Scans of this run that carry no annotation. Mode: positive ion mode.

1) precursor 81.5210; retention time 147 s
56.9655	100
79.0547	11
79.0185	4
53.0393	3

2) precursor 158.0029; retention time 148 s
125.0026	100
106.9922	64
97.0080	64
78.9975	23
112.0759	4
148.0184	4

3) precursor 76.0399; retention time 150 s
76.0399	100
58.0295	32
58.0659	14

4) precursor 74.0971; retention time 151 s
74.0970	100
56.0502	31
57.0342	12
57.0706	9

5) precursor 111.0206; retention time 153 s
88.0047	100
97.0099	60
56.9655	5
78.9993	4
87.0045	4
106.0150	3

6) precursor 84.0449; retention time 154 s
84.0449	100
56.0502	19

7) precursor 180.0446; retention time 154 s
174.9849	100
56.9655	53
105.0337	14
156.9748	13
116.0022	10
97.9916	9
152.0707	5
108.0446	5

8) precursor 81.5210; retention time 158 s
56.9655	100
79.0548	10
79.0183	5
53.0393	3

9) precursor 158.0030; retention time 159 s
125.0026	100
106.9922	63
97.0080	63
78.9976	23
130.0079	4
148.0185	4
112.0759	3

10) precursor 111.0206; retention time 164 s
88.0047	100
97.0099	58
56.9655	6
106.0151	5
78.9994	4

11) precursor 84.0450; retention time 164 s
84.0449	100
56.0502	19

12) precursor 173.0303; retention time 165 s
122.0193	100
150.0141	100
132.0036	38
99.0036	31
149.9404	17
90.9036	14
149.9786	10
131.9298	10
107.9506	8
131.9681	7
130.9665	7
148.9770	7
72.9377	6
90.9482	6
149.9609	5
89.9403	5
173.0301	5
104.0089	5
125.9607	4
80.9931	4
97.0081	4
108.9514	3

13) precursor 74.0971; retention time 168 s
74.0970	100
56.0502	29
57.0342	11
57.0706	9

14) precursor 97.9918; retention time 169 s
56.9655	100
87.0044	17
70.0657	9

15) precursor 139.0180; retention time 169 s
56.9655	100
115.9703	22
121.0399	6
79.9495	6
97.9916	6
97.0654	5
113.9641	4
83.0498	4
121.0284	4
95.0493	3
93.0703	3

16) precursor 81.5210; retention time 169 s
56.9655	100
79.0547	12
79.0185	4

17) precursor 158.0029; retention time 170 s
125.0027	100
97.0080	64
106.9923	64
78.9976	24
130.0080	5
148.0185	5
112.0760	3

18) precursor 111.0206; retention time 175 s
88.0047	100
97.0099	47
56.9655	5
106.0151	3

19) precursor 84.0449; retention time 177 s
84.0449	100
56.0502	19

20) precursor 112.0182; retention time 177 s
89.0024	100
98.0076	61
77.0135	6
88.0045	5
70.9585	5
70.9423	5
84.0812	5
107.0128	4
70.0658	4
79.9971	4

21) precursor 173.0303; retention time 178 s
122.0194	100
150.0142	95
132.0037	35
99.0036	31
90.9037	12
149.9404	11
149.9799	8
148.9769	7
173.0302	7
130.9665	7
131.9299	6
131.9677	6
90.9481	6
72.9377	6
107.9506	6
104.0089	5
89.9403	5
80.9931	5
125.9612	4
97.0079	4
149.9614	4
145.0356	3

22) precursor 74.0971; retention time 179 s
74.0970	100
56.0502	26
57.0342	10
57.0706	9

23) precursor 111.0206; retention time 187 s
88.0047	100
97.0099	62
56.9655	4

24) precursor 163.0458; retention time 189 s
139.9821	100
116.9664	58
140.0298	41
80.9456	34
163.0460	17
98.9559	11
56.9655	3
138.0343	3

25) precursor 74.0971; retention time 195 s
74.0970	100
56.0503	26
57.0342	10
57.0706	9

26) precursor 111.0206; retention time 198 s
88.0047	100
97.0099	57
106.0152	4
56.9655	3
78.9996	3
93.0704	3

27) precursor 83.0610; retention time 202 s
83.0609	100
69.5159	62
55.0550	10
58.6813	5
73.5562	4

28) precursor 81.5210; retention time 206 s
56.9655	100
79.0548	28
53.0394	6
54.0346	4

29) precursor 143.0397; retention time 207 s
120.0237	100
97.0080	33
138.0343	14
78.9975	13
102.0135	10
60.9871	7
118.9675	7
69.0340	6
125.0234	6
97.0651	4
97.0284	3

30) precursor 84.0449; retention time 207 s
84.0449	100
56.0502	18

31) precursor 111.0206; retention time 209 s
88.0047	100
97.0099	57
78.9994	4
106.0151	3

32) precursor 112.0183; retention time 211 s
89.0024	100
98.0076	58
88.0046	5
107.0129	4
77.0135	3
97.0100	3
79.9971	3

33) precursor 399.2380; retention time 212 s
399.2362	100
56.9655	13
281.1743	8
50.0764	8
65.0782	7
68.0830	7
268.0376	7
248.1330	7
390.7882	7
161.8340	7
248.2678	7
203.0909	7

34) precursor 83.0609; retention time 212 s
83.0609	100
55.0550	22
71.0699	17
71.0662	6

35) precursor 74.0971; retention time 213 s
74.0970	100
56.0502	25
57.0706	10
57.0342	10

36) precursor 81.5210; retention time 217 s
56.9656	100
79.0548	37
54.0346	14
53.0394	5

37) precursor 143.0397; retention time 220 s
120.0238	100
97.0080	34
138.0343	17
78.9975	13
102.0134	11
60.9872	8
118.9671	6
125.0232	5
97.0286	5
69.0341	4

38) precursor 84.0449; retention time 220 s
84.0449	100
56.0502	18

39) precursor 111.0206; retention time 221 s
88.0047	100
97.0099	59
78.9994	5
106.0150	4

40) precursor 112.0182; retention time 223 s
89.0024	100
98.0076	64
88.0047	6
107.0127	4
77.0134	3
97.0100	3
79.9971	3

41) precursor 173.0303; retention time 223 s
150.0141	100
122.0194	98
132.0036	38
99.0037	30
173.0300	10
149.9796	8
148.9771	7
107.9507	6
130.9665	6
131.9681	6
145.0352	6
104.0089	6
90.9036	5
89.9403	5
80.9931	4
149.9408	4
97.0081	4
72.9377	4
125.9613	4
90.9482	3
131.9300	3

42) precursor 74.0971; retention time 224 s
74.0970	100
56.0502	23
57.0706	10
57.0342	9

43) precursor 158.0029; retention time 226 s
125.0026	100
106.9922	66
97.0080	64
78.9976	23
130.0079	9
148.0185	9
120.0238	5
74.9381	4
112.0757	4
115.9643	3

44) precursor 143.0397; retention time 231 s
120.0238	100
97.0079	32
78.9976	16
138.0342	14
102.0134	12
118.9674	10
125.0234	7
60.9871	7
69.0340	5
55.0549	4
97.0288	3

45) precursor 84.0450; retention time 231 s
84.0449	100
56.0502	17

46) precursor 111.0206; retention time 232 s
88.0047	100
97.0099	58
78.9993	5
106.0148	4

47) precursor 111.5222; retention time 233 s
88.0047	100
89.0024	61
97.0099	60
98.0076	37
106.0154	4
78.9997	4

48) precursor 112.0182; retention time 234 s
89.0024	100
98.0076	56
88.0046	5
79.9970	4

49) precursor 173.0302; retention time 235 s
122.0194	100
150.0141	93
132.0036	38
99.0036	30
173.0302	11
149.9793	9
145.0352	7
107.9507	7
130.9665	7
131.9685	7
148.9769	6
89.9402	5
80.9931	5
104.0087	4
149.9405	4
90.9036	4
90.9481	4
125.9612	4
72.9376	4
97.0081	3

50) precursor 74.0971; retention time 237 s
74.0970	100
56.0502	19
57.0706	9
57.0342	8
69.7368	2

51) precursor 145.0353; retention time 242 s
122.0194	100
121.9663	11
97.0080	11
145.0352	10
78.9976	6
62.9297	4
104.0089	4
60.9872	3

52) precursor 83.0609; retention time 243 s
83.0608	100
70.1265	39
55.0549	13
67.5000	7
66.6873	5

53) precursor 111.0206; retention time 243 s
88.0047	100
97.0099	56
78.9993	3

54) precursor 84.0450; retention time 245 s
84.0449	100
56.0502	17

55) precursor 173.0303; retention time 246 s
122.0194	100
150.0142	95
132.0037	43
99.0037	30
173.0300	10
149.9800	10
148.9770	9
145.0353	8
131.9682	8
107.9508	7
130.9667	7
89.9403	6
72.9378	5
125.9611	5
104.0090	5
90.9481	4
80.9932	4
97.0081	3
90.9038	3
71.9299	3

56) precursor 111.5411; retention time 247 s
88.0047	100
89.0024	97
98.0076	63
97.0100	47
78.9993	5
106.0149	4
107.0126	3
77.0134	3

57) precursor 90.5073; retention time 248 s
72.0813	100
56.9656	62
72.0449	11
79.0183	7

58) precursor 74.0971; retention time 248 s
74.0970	100
56.0502	20
57.0706	10
57.0343	8

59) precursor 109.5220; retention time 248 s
87.0045	100
96.0098	14
77.9993	13
98.0140	8
74.9982	5
72.9378	4
67.0549	4
86.0067	3

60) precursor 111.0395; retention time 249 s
88.0047	100
97.0099	56
78.9993	4
106.0151	3

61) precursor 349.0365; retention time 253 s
349.0355	100
326.0418	12
173.0584	5
316.2846	3
278.2829	2
102.1269	2
138.0021	2
101.8788	2
137.9592	2

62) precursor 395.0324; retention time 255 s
367.0377	100
385.0485	96
370.0254	19
349.0261	18
390.0531	16
395.0340	12
352.0148	12
231.9953	11
369.0177	11
351.0064	8
56.9655	8
71.9526	5
306.0640	4
323.0117	4
250.0057	4
341.0240	4
324.0754	4
198.0196	3

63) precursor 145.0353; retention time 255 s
122.0194	100
121.9664	15
145.0352	11
97.0080	11
78.9976	6
62.9298	6
104.0089	4
60.9872	4

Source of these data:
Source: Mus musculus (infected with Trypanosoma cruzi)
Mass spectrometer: Q Exactive
Run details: treatment: benznidazole; latitude and longitude as deposited: 35.19 N, 97.44 W; method: polar C18, positive mode, Q Exactive; material: blood plasma; health: chronic Chagas disease; extract: methanol (100%)
Data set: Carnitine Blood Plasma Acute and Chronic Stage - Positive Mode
